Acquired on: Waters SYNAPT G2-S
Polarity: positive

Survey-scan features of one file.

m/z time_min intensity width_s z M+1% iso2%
306.299 6.89 2.2e2 10 - - -
802.232 6.91 2.6e2 12 1 66 -
516.529 6.94 5.3e2 8 - - -
780.137 6.94 3.3e2 35 - - -
176.873 6.94 2.7e2 18 - - -
339.368 6.94 2.7e2 12 - - -
488.503 6.94 2.7e2 41 - - -
312.357 6.94 2.6e2 13 - - -
363.159 6.94 2.3e2 18 - - -
800.238 6.96 4.4e2 18 - - -
422.467 6.96 3.2e2 27 - - -
305.040 6.96 2.4e2 40 - - -
781.137 6.98 3.8e2 15 - - -
386.122 6.98 3.4e2 9 - - -
729.284 6.98 3.2e2 11 - - -
393.245 6.98 3.0e2 23 - - -
334.130 6.98 2.3e2 12 - - -
612.165 6.99 4.0e2 10 - - -
659.222 6.99 3.2e2 40 - - -
261.127 6.99 3.1e2 11 - - -
415.145 7.02 2.9e2 14 - - -
745.253 7.02 2.7e2 16 - - -
180.101 7.02 2.3e2 11 - - -
154.084 7.04 3.8e2 19 - - -
346.067 7.04 3.1e2 15 - - -
414.161 7.04 3.0e2 35 - - -
429.083 7.04 2.9e2 41 - - -
228.102 7.04 2.9e2 15 - - -
424.195 7.04 2.9e2 25 - - -
165.111 7.04 2.8e2 41 - - -
420.234 7.04 2.5e2 40 - - -
479.209 7.04 2.2e2 14 - - -
724.325 7.06 3.2e2 31 - - -
209.170 7.06 2.6e2 21 - - -
638.289 7.07 3.5e2 20 - - -
331.056 7.07 3.5e2 21 - - -
573.189 7.07 3.3e2 10 - - -
643.249 7.07 3.2e2 21 - - -
156.063 7.07 3.2e2 22 - - -
287.086 7.07 3.2e2 14 - - -
